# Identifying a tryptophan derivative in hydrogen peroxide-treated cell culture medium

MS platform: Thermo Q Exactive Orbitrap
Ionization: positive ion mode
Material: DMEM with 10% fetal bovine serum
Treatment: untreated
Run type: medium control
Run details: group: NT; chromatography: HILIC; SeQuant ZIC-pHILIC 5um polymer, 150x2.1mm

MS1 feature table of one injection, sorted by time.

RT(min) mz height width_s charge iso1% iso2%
2.77 449.1477 1.4e5 15 - - -
2.77 419.3719 1.3e5 18 - - -
2.77 368.1525 1.2e5 24 - - -
2.77 332.1183 1.2e5 13 - - -
2.77 394.3515 1.1e5 15 - - -
2.77 616.4615 1.1e5 16 - - -
2.77 398.3254 1.1e5 16 - - -
2.77 209.1768 1.1e5 14 - - -
2.77 755.5400 1.1e5 19 - - -
2.77 350.3253 1.1e5 12 - - -
2.77 303.2308 1.1e5 17 - - -
2.77 342.2994 1.0e5 9 - - -
2.77 468.3882 9.1e4 7 - - -
2.77 327.2309 8.9e4 11 - - -
2.77 181.1583 8.6e4 7 - - -
2.77 263.2362 8.6e4 11 - - -
2.77 312.2311 8.5e4 15 - - -
2.77 406.2422 8.0e4 12 - - -
2.77 386.1952 7.8e4 9 - - -
2.77 227.1636 7.4e4 11 - - -
2.80 299.2572 3.2e5 16 - - -
2.80 294.2055 3.1e5 19 - - -
2.80 295.2260 2.9e5 14 - - -
2.80 298.2732 2.7e5 17 - - -
2.80 279.1582 2.6e5 16 - - -
2.80 500.3779 2.1e5 15 - - -
2.80 147.0649 1.8e5 21 - - -
2.80 294.2783 1.4e5 19 - - -
2.80 288.2524 9.8e4 14 - - -
2.80 324.2887 8.8e4 17 - - -
2.80 352.2628 7.0e4 9 - - -
2.83 273.2239 3.8e5 15 - - -
2.83 314.3043 2.9e5 19 - - -
2.83 322.2004 2.7e5 16 - - -
2.83 271.2259 2.3e5 14 - - -
2.83 286.2367 2.0e5 15 - - -
2.83 330.2629 2.0e5 12 - - -
2.83 329.0042 1.8e5 14 - - -
2.83 237.1114 1.5e5 14 - - -
2.83 277.2153 1.3e5 14 - - -
2.83 200.1172 9.9e4 15 - - -
2.83 336.3098 9.4e4 12 - - -
2.83 281.2467 9.1e4 14 - - -
2.83 315.1737 8.0e4 9 - - -
2.83 430.2844 7.5e4 9 - - -
2.86 328.2472 2.4e5 15 - - -
2.86 277.1790 2.1e5 17 - - -
2.86 327.0071 2.0e5 15 - - -
2.86 305.1737 2.0e5 17 - - -
2.86 416.2267 1.9e5 15 - - -
2.86 326.2105 1.9e5 15 - - -
2.86 394.2060 1.8e5 11 - - -
2.86 295.1895 1.8e5 15 - - -
2.86 297.2416 1.6e5 15 - - -
2.86 278.2469 1.5e5 18 - - -
2.86 404.0590 1.5e5 15 - - -
2.86 429.2057 1.5e5 15 - - -
2.86 286.2731 1.4e5 17 - - -
2.86 276.2160 1.4e5 9 - - -
2.86 369.1686 1.3e5 17 - - -
2.86 236.1123 1.1e5 10 - - -
2.86 675.5422 1.1e5 22 - - -
2.86 250.1585 1.1e5 10 - - -
2.86 296.2575 1.1e5 17 - - -
2.86 387.0414 1.0e5 13 - - -
2.86 399.2268 9.1e4 15 - - -
2.86 161.0958 9.1e4 10 - - -
2.86 318.1903 8.5e4 12 - - -
2.86 325.1999 8.1e4 17 - - -
2.86 273.1477 7.9e4 10 - - -
2.86 319.2258 7.8e4 22 - - -
2.86 228.2316 7.5e4 31 - - -
2.86 135.1167 7.0e4 10 - - -
2.86 304.2476 6.7e4 17 - - -
2.86 322.2729 6.1e4 12 - - -
2.86 309.1687 5.9e4 7 - - -
2.89 246.1516 3.4e5 10 - - -
2.89 277.7110 2.6e5 20 - - -
2.89 413.1754 1.9e5 17 - - -
2.89 401.3402 1.8e5 28 - - -
2.89 239.1271 1.8e5 17 - - -
2.89 307.1531 1.7e5 14 - - -
2.89 394.1460 1.6e5 13 - - -
2.89 119.0493 1.5e5 14 - - -
2.89 302.2316 1.5e5 12 - - -
2.89 233.1928 1.5e5 16 - - -
2.89 246.0973 1.3e5 15 - - -
2.89 345.2314 1.1e5 14 - - -
2.89 324.1795 1.1e5 12 - - -
2.89 304.2625 1.1e5 24 - - -
2.89 409.1611 1.1e5 14 - - -
2.89 507.1832 9.2e4 13 - - -
2.89 98.8876 8.7e4 8 - - -
2.89 269.1375 8.3e4 23 - - -
2.89 292.2625 8.2e4 11 - - -
2.89 326.1954 8.1e4 12 - - -
2.89 354.2630 8.1e4 17 - - -
2.89 352.3049 8.1e4 12 - - -
2.89 262.1431 8.0e4 16 - - -
2.89 249.1114 7.0e4 20 - - -
2.89 355.2158 6.5e4 14 - - -
2.92 232.1690 3.6e5 15 - - -
2.92 118.0653 3.1e5 20 - - -
2.92 91.0547 2.4e5 23 - - -
2.92 210.1346 2.2e5 10 - - -
2.92 525.3731 2.0e5 23 - - -
2.92 270.1844 1.6e5 17 - - -
2.92 330.1148 1.4e5 14 - - -
2.92 109.1015 1.4e5 45 - - -
2.92 314.2468 1.2e5 17 - - -
2.92 485.3575 1.0e5 14 - - -
2.92 363.1639 9.9e4 6 - - -
2.92 413.3226 9.6e4 18 - - -
2.92 275.1271 8.7e4 12 - - -
2.92 134.0963 8.1e4 18 - - -
2.92 364.1895 7.8e4 25 - - -
2.92 267.1945 7.6e4 15 - - -
2.92 689.5583 7.6e4 10 - - -
2.92 249.1842 6.8e4 7 - - -
2.92 93.0703 6.7e4 14 - - -
2.92 534.2533 6.2e4 32 - - -
2.92 251.1998 6.1e4 11 - - -
2.95 291.1582 3.1e5 13 - - -
2.95 258.2056 2.7e5 15 - - -
2.95 267.1848 1.5e5 14 - - -
2.95 272.1848 1.5e5 12 - - -
2.95 367.2680 1.5e5 13 - - -
2.95 328.2112 1.4e5 14 - - -
2.95 194.1395 1.4e5 9 - - -
2.95 296.1829 1.1e5 14 - - -
2.95 177.1132 1.1e5 9 - - -
2.95 294.2420 9.8e4 13 - - -
2.95 255.1220 8.3e4 12 - - -
2.95 256.2263 7.4e4 30 - - -
2.95 420.2003 6.5e4 8 - - -
2.95 285.2053 6.1e4 8 - - -
2.97 241.0852 3.3e5 14 - - -
2.97 255.1582 2.2e5 14 - - -
2.97 523.3577 2.1e5 23 - - -
2.97 213.0906 1.9e5 16 - - -
2.97 269.2102 1.5e5 16 - - -
2.97 211.1688 1.5e5 20 - - -
2.97 218.0662 1.4e5 9 - - -
2.97 246.1481 1.4e5 12 - - -
2.97 225.1480 1.2e5 19 - - -
2.97 287.1480 1.2e5 11 - - -
2.97 272.1268 1.2e5 14 - - -
2.97 328.1533 1.1e5 16 - - -
2.97 304.1746 8.8e4 19 - - -
2.97 254.2106 8.1e4 12 - - -
2.97 86.5985 7.9e4 8 - - -
2.97 163.0750 7.3e4 8 - - -
2.97 466.3279 6.5e4 17 - - -
2.97 175.1478 6.5e4 17 - - -
2.97 140.1068 6.2e4 25 - - -
2.97 193.1218 5.4e4 25 - - -
3.00 95.0860 1.5e5 47 - - -
3.00 200.2004 1.3e5 12 - - -
3.00 193.1583 1.1e5 25 - - -
3.00 300.0650 1.0e5 7 - - -
3.00 244.2264 8.4e4 14 - - -
3.00 267.0611 8.2e4 10 - - -
3.00 302.1953 5.4e4 7 - - -
3.02 272.2211 1.4e5 23 - - -
3.02 300.2312 1.0e5 17 - - -
3.02 214.1794 1.0e5 17 - - -
3.02 286.3095 9.6e4 15 - - -
3.02 482.3230 7.5e4 19 - - -
3.02 251.1635 6.7e4 17 - - -
3.02 123.1169 5.9e4 24 - - -
3.02 304.1799 5.4e4 10 - - -
3.02 273.2527 5.0e4 18 - - -
3.02 517.3292 4.8e4 7 - - -
3.05 359.9868 2.6e5 26 - - -
3.05 203.1208 2.2e5 10 - - -
3.05 207.1586 1.8e5 12 - - -
3.05 508.3751 1.5e5 23 - - -
3.05 274.0830 1.5e5 13 - - -
3.05 272.1311 1.3e5 9 - - -
3.05 361.9849 1.3e5 23 - - -
3.05 298.1850 1.1e5 10 - - -
3.05 251.1269 1.1e5 8 - - -
3.05 317.1885 1.1e5 9 - - -
3.05 434.3385 1.0e5 16 - - -
3.05 257.0565 9.9e4 7 - - -
3.05 544.3384 9.6e4 16 - - -
3.05 172.1693 8.7e4 10 - - -
3.05 300.2531 8.3e4 15 - - -
3.05 345.2196 7.7e4 12 - - -
3.05 216.1376 6.3e4 17 - - -
3.05 510.3906 6.3e4 16 - - -
3.05 197.1532 6.0e4 17 - - -
3.05 510.3542 5.4e4 14 - - -
3.07 328.2320 3.7e5 12 - - -
3.07 358.9788 2.9e5 28 - - -
3.07 269.0986 1.6e5 21 - - -
3.07 200.1640 1.4e5 19 - - -
3.07 218.1535 1.1e5 16 - - -
3.07 291.1428 1.1e5 10 - - -
3.07 398.2738 1.1e5 13 - - -
